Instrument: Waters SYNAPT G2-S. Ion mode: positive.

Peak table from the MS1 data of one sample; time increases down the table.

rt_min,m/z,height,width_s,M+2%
13.59,948.718,2.2e4,25,27
13.63,758.222,6.1e4,25,64
13.63,772.614,1.6e4,75,-
13.66,578.660,3.2e4,17,-
13.66,712.608,3.1e4,83,-
13.66,717.563,2.4e4,89,22
13.66,684.574,2.3e4,83,-
13.66,904.693,2.2e4,25,-
13.66,860.666,2.0e4,27,-
13.66,816.640,1.9e4,32,-
13.66,922.771,1.6e4,38,-
13.70,413.266,6.9e4,357,-
13.70,728.599,2.5e4,40,-
13.70,693.564,2.0e4,79,-
13.70,767.600,1.9e4,181,42
13.70,591.496,1.6e4,47,-
13.73,149.023,9.1e4,53,-
13.73,742.620,2.1e4,81,-
13.76,441.298,6.3e4,272,-
13.76,283.263,3.1e4,111,-
13.76,321.316,1.9e4,34,-
13.76,457.271,1.8e4,345,-
13.80,617.512,2.2e4,87,-
13.83,832.241,1.4e5,40,70
13.83,643.527,5.7e4,40,27
13.83,698.592,3.7e4,81,-
13.83,339.289,3.6e4,86,-
13.83,703.548,2.3e4,62,-
13.83,633.506,1.7e4,34,-
13.83,425.326,1.7e4,111,-
13.83,654.568,1.6e4,58,-
13.88,705.501,9.1e4,89,-
13.88,603.534,8.1e4,84,-
13.88,740.639,4.5e4,62,-
13.88,659.504,3.5e4,26,-
13.88,745.595,3.3e4,53,-
13.88,795.630,2.7e4,51,-
13.88,579.534,2.6e4,93,-
13.88,638.572,2.5e4,49,-
13.88,282.279,2.4e4,117,-
13.88,311.295,2.1e4,143,-
13.88,619.526,1.8e4,68,-
13.91,566.553,4.1e4,88,-
13.91,761.573,3.1e4,43,-
13.91,588.534,1.7e4,43,-
13.95,628.551,2.6e4,53,-
13.95,733.538,2.1e4,72,-
13.95,771.611,1.6e4,56,-
13.98,766.655,2.2e4,53,-
14.02,756.635,2.5e4,72,-
14.02,707.506,1.6e4,88,-
14.05,726.623,4.1e4,71,15
14.05,731.579,3.0e4,68,-
14.05,792.671,2.9e4,43,-
14.05,666.603,2.8e4,43,-
14.05,797.628,2.1e4,43,-
14.05,721.595,2.1e4,51,-
14.05,640.586,2.1e4,43,-
14.05,813.603,1.6e4,40,-
14.08,522.597,6.5e4,47,8
14.08,692.618,1.9e4,47,-
14.12,594.584,7.6e4,45,13
14.12,593.598,5.5e4,40,-
14.12,310.310,5.3e4,79,-
14.12,694.633,3.1e4,56,-
14.12,616.565,2.5e4,49,-
14.12,615.579,2.0e4,47,-
14.15,696.649,2.2e4,62,-
14.20,668.618,3.2e4,53,-
14.20,719.520,3.0e4,85,-
14.23,736.543,1.6e4,69,-
14.23,775.606,1.5e4,53,-
14.27,647.459,1.9e5,8,11
14.27,750.407,4.0e4,8,56
14.30,775.591,1.7e4,36,-
14.34,550.628,5.6e5,55,8
14.34,656.582,8.5e4,43,15
14.34,661.537,3.6e4,45,-
14.34,677.512,2.4e4,47,-
14.34,495.266,2.3e4,59,-
14.34,383.316,2.2e4,66,-
14.34,601.519,1.6e4,74,-
14.37,663.454,1.6e5,62,13
14.37,439.203,4.4e4,57,-
14.37,624.628,3.0e4,58,-
14.37,754.655,2.6e4,58,-
14.37,747.535,2.0e4,113,-
14.37,770.651,1.8e4,62,-
14.40,682.598,5.5e4,38,-
14.40,605.548,2.2e4,87,-
14.40,687.553,2.2e4,40,-
14.40,759.610,1.9e4,51,-
14.40,850.783,1.8e4,27,-
14.40,537.532,1.5e4,66,-
14.47,906.260,2.2e5,23,79
14.47,708.613,2.4e4,36,-
14.47,784.666,2.4e4,56,-
14.47,684.203,2.2e4,67,52
14.55,773.625,3.0e4,34,-
14.55,789.608,2.9e4,38,-
14.55,876.801,2.6e4,19,-
14.59,768.670,4.2e4,38,-
14.59,670.598,2.0e4,34,-
14.62,794.685,1.8e4,60,-
14.66,565.565,3.7e4,70,-
14.66,607.566,3.0e4,32,-
14.66,902.817,2.8e4,22,-
14.66,647.557,1.5e4,30,-
14.72,696.613,1.8e4,34,-
14.76,722.628,1.5e4,27,-
14.83,834.718,1.6e4,60,-
14.87,878.816,6.3e4,13,20
14.91,980.279,3.7e5,13,87
14.91,689.569,3.8e4,32,19
14.91,341.018,2.6e4,17,-
14.91,705.543,2.5e4,29,27
14.91,415.037,2.4e4,13,-
14.91,731.561,2.0e4,28,-
14.94,710.629,6.9e4,28,-
14.94,880.759,5.4e4,15,-
14.94,885.715,3.6e4,17,29
14.94,901.689,2.5e4,17,40
14.94,411.346,1.7e4,32,-
14.98,904.832,1.2e5,14,-
14.98,684.613,1.1e5,29,13
14.98,715.584,2.5e4,28,-
14.98,822.718,1.6e4,70,-
15.01,736.644,6.9e4,21,-
15.01,868.615,2.3e4,125,-
15.01,929.673,1.9e4,128,-
15.04,930.848,1.0e5,14,-
15.04,741.600,2.2e4,24,-
15.04,757.575,1.6e4,21,-
15.08,698.629,2.8e4,29,-
15.08,814.675,2.7e4,23,-
15.08,892.831,1.8e4,14,-
15.08,817.635,1.7e4,45,-
15.11,762.659,4.9e4,21,-
15.11,815.675,2.5e4,43,29
15.11,767.614,2.1e4,19,-
15.11,801.658,2.0e4,60,-
15.11,732.831,2.0e4,11,-
15.15,724.645,6.5e4,23,-
15.15,956.863,3.6e4,17,-
15.15,729.600,2.6e4,21,-
15.15,918.847,2.3e4,13,-
15.15,745.576,2.0e4,21,-
15.18,920.311,2.0e4,9,-
15.18,841.688,2.0e4,47,-
15.18,921.311,1.9e4,9,-
15.23,836.734,2.2e4,64,-
15.23,635.597,1.8e4,27,-
15.26,1054.298,5.9e5,11,101
15.26,750.660,1.1e5,19,-
15.26,355.070,8.4e4,11,22
15.26,281.051,4.6e4,11,-
15.26,755.615,3.5e4,19,-
15.26,415.037,3.1e4,11,-
15.26,429.089,2.9e4,11,-
15.26,341.018,2.9e4,11,-
15.26,771.590,2.4e4,21,-
15.26,788.677,1.9e4,23,-
15.26,812.699,1.7e4,51,-
15.26,1082.310,1.5e4,8,-
15.30,906.848,1.3e5,11,21
15.30,782.687,2.2e4,53,27
15.30,867.705,1.7e4,38,-
15.33,717.599,4.4e4,19,14
15.33,828.691,3.4e4,23,43
15.33,661.612,2.2e4,19,-
15.33,862.748,2.1e4,38,-
15.33,855.704,1.7e4,45,-
15.33,888.765,1.6e4,28,-
15.36,932.864,1.7e5,12,22
15.36,712.644,1.5e5,16,13
15.36,908.791,1.1e5,10,21
15.36,776.676,8.7e4,16,-
15.36,913.746,7.7e4,10,-
15.36,929.720,4.6e4,10,35
15.36,733.574,2.7e4,19,-
15.36,781.632,2.3e4,16,-
15.36,660.664,1.8e4,19,-
15.36,869.618,1.8e4,125,-
15.36,797.605,1.7e4,19,-
15.40,738.660,2.9e5,15,-
15.40,743.616,7.7e4,17,-
15.40,759.590,4.6e4,17,-
15.40,533.529,4.2e4,23,-
15.40,927.662,3.8e4,342,-
15.40,507.513,2.5e4,23,-
15.40,850.749,2.0e4,49,-
15.43,958.880,8.8e4,13,-
15.43,649.613,2.4e4,21,-
15.43,920.863,2.0e4,11,-
15.47,760.863,1.5e5,9,16
15.47,769.631,1.1e5,15,-
15.47,928.669,3.6e4,141,-
15.47,802.691,3.2e4,21,-
15.47,796.703,3.0e4,47,-
15.47,847.669,1.8e4,34,-
15.47,845.722,1.7e4,49,-
15.50,764.676,4.9e5,15,-
15.50,726.660,1.3e5,19,14
15.50,785.605,7.8e4,15,-
15.50,994.330,3.4e4,9,-
15.50,731.615,3.3e4,21,-
15.50,996.330,3.1e4,9,-
15.50,826.713,2.3e4,32,-
15.50,747.589,2.2e4,19,-
15.50,675.629,2.1e4,23,-
15.50,680.691,2.0e4,17,-
15.55,1128.317,8.6e5,7,-
15.55,355.070,9.4e4,11,-
15.55,842.713,5.8e4,32,-
15.55,341.018,3.9e4,11,-
15.55,429.089,3.1e4,13,-
15.55,415.037,3.1e4,11,-
15.55,1151.245,2.9e4,7,-
15.55,1157.328,2.5e4,9,-
15.55,1155.327,2.0e4,9,-
15.55,863.639,1.7e4,21,-
15.58,790.692,3.8e5,15,-
15.58,795.647,8.1e4,15,-
15.58,811.621,5.6e4,15,-
15.58,869.721,2.2e4,40,-
15.58,724.717,2.1e4,19,-
15.62,752.676,5.4e5,17,-
15.62,757.631,1.2e5,17,-
15.62,773.606,7.9e4,17,-
15.62,890.779,2.4e4,32,-
15.62,519.441,2.0e4,38,-
15.62,921.752,1.5e4,21,-
15.65,934.879,9.7e4,8,26
15.65,821.663,2.7e4,16,-
15.65,864.764,2.6e4,47,-
15.65,916.795,2.1e4,21,-
15.68,778.692,8.3e5,14,-
15.68,783.647,1.6e5,14,-
15.68,816.707,1.2e5,16,-
15.68,799.621,1.0e5,14,-
15.68,960.895,6.0e4,10,25
15.68,810.718,3.9e4,34,29
15.68,840.729,2.1e4,19,-
15.68,861.680,2.1e4,24,-
15.68,837.637,2.0e4,16,-
15.68,521.528,1.8e4,21,-
15.72,894.754,9.3e4,10,30
15.72,856.728,6.5e4,25,27
15.72,663.628,4.7e4,14,17
15.72,843.712,4.5e4,38,-
15.72,507.441,4.0e4,36,-
15.72,831.644,2.6e4,21,-
15.72,899.710,2.6e4,12,-
15.72,778.653,2.4e4,19,-
15.72,868.740,2.1e4,21,-
15.72,877.655,1.7e4,19,-
15.72,915.683,1.7e4,8,-
15.75,804.707,5.1e5,15,-
15.75,740.676,4.7e5,15,13
15.75,809.663,9.7e4,15,-
15.75,745.631,9.1e4,14,15
15.75,936.823,7.1e4,8,30
15.75,825.637,6.6e4,15,-
15.75,761.605,6.0e4,14,20
15.75,941.777,4.6e4,8,-
15.75,1068.349,4.2e4,6,95
15.75,689.644,3.1e4,17,-
15.75,957.752,3.0e4,8,-
15.75,533.456,2.3e4,34,-
15.75,467.409,2.1e4,38,-
15.75,839.752,1.6e4,60,-
15.75,758.736,1.6e4,13,-
15.79,355.070,7.2e4,11,-
15.79,281.051,5.2e4,11,-
15.79,341.018,4.4e4,11,-
15.79,415.037,3.5e4,13,-
15.82,766.692,1.5e6,13,-
15.82,788.894,5.0e5,9,17
15.82,771.647,2.6e5,13,-
15.82,787.621,1.6e5,15,-
15.82,824.734,3.2e4,58,30
15.82,493.425,2.9e4,36,-
15.82,835.678,2.0e4,19,-
15.82,688.696,1.6e4,11,-
15.86,830.723,1.1e5,17,-
15.86,677.644,3.8e4,17,-
15.86,838.749,3.0e4,60,-
15.86,854.744,1.8e4,27,-
15.90,792.708,2.7e6,11,-
15.90,797.663,3.5e5,13,-
15.90,813.637,2.5e5,13,-
15.90,521.456,1.4e5,32,-
15.90,866.779,2.9e4,49,-
15.90,703.660,2.5e4,17,-
15.90,880.796,1.7e4,45,-
15.94,754.692,7.1e5,13,13
15.94,759.647,9.3e4,15,16
15.94,775.621,6.4e4,15,21
15.94,910.662,5.9e4,117,45
15.94,977.799,5.4e4,19,26
15.94,561.560,3.6e4,17,-
15.94,972.842,2.8e4,21,-
15.94,481.425,2.6e4,40,-
15.94,852.765,2.6e4,56,-
15.94,708.722,2.2e4,13,-
15.94,918.810,2.2e4,23,-
15.94,891.676,2.1e4,27,-
15.94,892.795,2.0e4,40,-
15.94,285.242,1.7e4,38,-
15.97,818.723,1.7e6,13,-
15.97,823.679,2.1e5,13,-
15.97,839.652,1.4e5,13,-
15.97,547.472,9.3e4,32,-
15.97,535.545,3.4e4,17,-
15.97,1079.867,2.8e4,25,30
15.97,875.705,2.7e4,30,-
15.97,752.749,2.5e4,10,-
15.97,962.910,2.3e4,8,-
15.97,868.757,1.6e4,21,-
16.00,780.708,2.1e6,12,-
16.00,896.770,3.8e5,10,24
16.00,785.663,2.8e5,12,-
16.00,801.637,1.7e5,12,-
16.00,870.750,1.3e5,24,-
16.00,355.070,7.5e4,10,-
16.00,901.726,6.0e4,12,-
16.00,281.051,5.5e4,8,-
16.00,341.018,4.3e4,10,-
16.00,917.700,4.0e4,12,-
16.00,415.037,3.6e4,10,-
16.00,429.089,3.2e4,10,-
16.00,731.691,2.5e4,12,-
16.00,713.681,2.3e4,12,-
16.07,806.723,3.0e6,12,-
16.07,844.739,4.4e5,16,-
16.07,811.679,3.5e5,12,-
16.07,827.653,2.3e5,12,-
16.07,849.694,5.9e4,16,-
16.07,965.842,4.0e4,17,16
16.07,865.668,3.8e4,16,-
16.07,905.685,1.9e4,66,-
16.07,153.139,1.5e4,332,-
16.11,535.472,1.5e5,17,-
16.11,899.775,4.5e4,14,-
16.11,691.660,3.4e4,17,-
16.11,964.854,2.8e4,8,-
16.11,1107.899,2.4e4,23,27
16.11,1007.837,2.3e4,19,-
16.11,299.258,2.1e4,40,-
16.11,1021.804,1.9e4,19,-
16.11,717.676,1.8e4,17,-
16.11,919.703,1.5e4,14,-
16.14,768.707,1.7e6,11,13
16.14,832.739,1.4e6,13,-
16.14,773.663,1.8e5,11,14
16.14,837.694,1.5e5,13,-
16.14,789.637,1.2e5,11,22
16.14,853.669,1.0e5,13,-
16.14,495.441,8.5e4,34,-
16.14,561.488,5.0e4,15,-
16.14,885.764,3.0e4,34,-
16.14,549.560,2.2e4,13,-
16.18,799.679,4.5e5,13,-
16.18,815.653,2.9e5,13,-
16.18,863.711,2.9e4,17,-
16.18,818.659,2.1e4,17,-
16.18,716.727,1.8e4,9,-
16.22,794.723,4.4e6,11,-
16.22,858.754,2.2e5,15,-
16.22,847.824,2.0e4,9,-
16.22,894.810,1.8e4,43,-
16.22,705.675,1.7e4,19,-
16.26,820.739,5.1e6,11,-
16.26,825.694,5.0e5,13,-
16.26,841.668,3.3e5,15,27
16.26,1005.830,9.5e4,19,-
16.26,1000.875,7.2e4,17,26
16.26,884.762,5.5e4,32,-
16.26,864.713,3.7e4,13,-
16.26,879.682,3.5e4,15,-
16.26,902.824,3.0e4,7,-
16.26,895.817,1.8e4,15,-
16.26,854.781,1.7e4,13,-
16.29,898.786,1.0e6,10,18
16.29,549.488,3.2e5,30,-
16.29,919.715,6.9e4,10,-
16.29,821.864,4.5e4,11,-
16.29,311.258,3.0e4,40,-
16.29,599.503,2.2e4,8,-
16.29,881.759,2.1e4,10,-
16.29,984.706,1.7e4,117,-
16.29,573.488,1.5e4,36,-
16.32,846.754,2.7e6,12,-
16.32,782.723,2.0e6,10,14
16.32,872.770,8.4e5,14,-
16.32,851.710,2.2e5,12,-
16.32,867.683,1.9e5,12,-
16.32,787.678,1.5e5,13,14
16.32,803.652,1.1e5,13,21
16.32,509.456,1.1e5,34,-
